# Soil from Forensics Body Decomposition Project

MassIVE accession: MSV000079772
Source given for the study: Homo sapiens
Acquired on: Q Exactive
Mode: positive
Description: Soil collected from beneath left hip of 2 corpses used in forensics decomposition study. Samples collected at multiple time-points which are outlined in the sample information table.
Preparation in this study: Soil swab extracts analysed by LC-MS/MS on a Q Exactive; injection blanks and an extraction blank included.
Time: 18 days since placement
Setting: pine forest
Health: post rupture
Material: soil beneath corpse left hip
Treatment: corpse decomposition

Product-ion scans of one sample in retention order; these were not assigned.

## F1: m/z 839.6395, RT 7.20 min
81.0406|23
87.1084|28
283.8411|28
634.5101|27
839.6372|1000

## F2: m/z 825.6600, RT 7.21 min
258.2614|18
328.9113|17
554.9477|18
767.6069|19
773.6496|19
825.6561|1000

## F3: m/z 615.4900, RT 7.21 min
89.0609|26
200.2402|66
270.3152|588
271.3229|122
615.4946|1000

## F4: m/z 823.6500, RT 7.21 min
130.1458|14
200.2389|17
620.2348|15
736.8494|15
823.6448|1000

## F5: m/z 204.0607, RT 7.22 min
113.9651|17
116.0540|27
117.1475|18
122.0725|19
123.0454|19
149.0233|149
163.0995|31
204.0607|1000

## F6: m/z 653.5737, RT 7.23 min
153.0056|61
155.0190|120
167.0215|116
169.0345|211
171.0137|472
185.0295|715
186.0330|78
187.0282|49
200.2406|56
270.3150|167
653.5721|1000

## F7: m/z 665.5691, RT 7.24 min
153.0033|120
155.0189|205
171.0138|1000
172.0139|46
391.3049|178
643.5885|156
644.5887|43
665.5689|812

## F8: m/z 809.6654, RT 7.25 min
809.6653|1000

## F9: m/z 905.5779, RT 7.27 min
91.0586|12
140.0598|10
164.1194|7
167.0562|11
239.0970|18
299.0649|15
329.2486|13
355.0726|15
358.2545|10
359.0316|12
485.2194|10
590.6173|9
905.5803|1000

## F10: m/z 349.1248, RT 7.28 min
76.0621|7
89.0602|68
133.0872|17
151.0985|51
159.9629|8
173.0684|130
174.0744|9
179.0930|12
199.0489|9
209.1166|8
302.7095|8
304.2640|12
305.2732|28
331.3145|9
349.1267|1000

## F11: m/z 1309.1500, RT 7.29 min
665.5687|1000
666.5717|772
667.5720|251

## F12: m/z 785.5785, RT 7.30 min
213.0090|14
229.0019|82
485.1024|14
699.5078|15
706.0191|14
785.5745|1000

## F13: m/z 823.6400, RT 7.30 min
118.8431|11
200.2398|20
213.8503|14
776.8268|14
823.6445|1000

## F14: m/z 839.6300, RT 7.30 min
191.1260|29
329.2475|38
528.1675|29
839.6407|1000

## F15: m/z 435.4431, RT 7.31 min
98.9846|165
200.2372|1000
201.2406|116
270.3151|47

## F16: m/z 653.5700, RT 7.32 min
153.0052|80
155.0187|115
167.0188|141
169.0348|211
171.0137|522
185.0295|846
186.0331|110
200.2394|53
270.3145|265
653.5712|1000

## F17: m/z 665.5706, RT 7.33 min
153.0033|104
155.0190|205
171.0138|1000
172.0137|49
391.3054|194
407.3003|44
643.5878|162
644.5900|43
665.5692|886

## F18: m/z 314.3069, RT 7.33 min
128.1448|20
149.0615|25
184.2082|34
268.2995|378
269.3032|87
314.3052|1000

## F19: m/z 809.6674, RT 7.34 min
229.0038|6
809.6656|1000

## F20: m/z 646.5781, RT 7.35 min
90.9777|74
98.9846|333
200.2371|1000
201.2439|193
274.9537|53
474.0884|51

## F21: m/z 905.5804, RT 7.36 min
91.0584|17
170.0282|7
190.0058|8
200.2388|18
225.0459|9
239.0973|15
299.0643|16
329.2474|14
359.0324|13
471.1187|9
547.0333|9
803.2602|10
905.5801|1000

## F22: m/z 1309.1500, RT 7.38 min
665.5688|1000
666.5716|766
667.5718|240

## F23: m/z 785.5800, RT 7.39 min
75.0024|11
124.0880|13
176.1729|11
229.0039|48
242.9145|12
380.8271|13
382.2411|12
785.5744|1000

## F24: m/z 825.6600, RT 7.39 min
114.0251|11
200.2388|19
221.2314|12
308.8001|12
633.7688|15
825.6573|1000

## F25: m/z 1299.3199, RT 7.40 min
91.0578|1000
93.0553|82
167.0573|228
225.0452|105
285.0139|360
286.0116|111
287.0127|74
299.0661|340
300.0659|228
301.0641|272
355.0759|332
356.0779|282
357.0732|341
359.0328|250
360.0327|126
361.0317|244
362.0308|80
432.0915|75

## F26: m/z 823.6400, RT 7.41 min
193.1938|11
268.7037|14
313.5793|15
823.6445|1000

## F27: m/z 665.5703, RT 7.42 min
153.0032|105
155.0189|205
171.0138|1000
172.0140|44
391.3053|182
643.5864|168
644.5899|42
665.5692|879

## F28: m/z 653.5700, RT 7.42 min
153.0054|70
155.0208|84
167.0190|116
169.0342|178
171.0137|374
185.0295|646
186.0323|66
200.2390|47
270.3147|241
653.5718|1000

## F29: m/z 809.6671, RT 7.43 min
809.6653|1000

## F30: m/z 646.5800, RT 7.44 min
85.1021|59
98.9846|409
200.2402|1000
201.2415|136
204.0639|47
343.2247|53
377.2650|50
397.7990|48
434.9877|50
443.3204|58
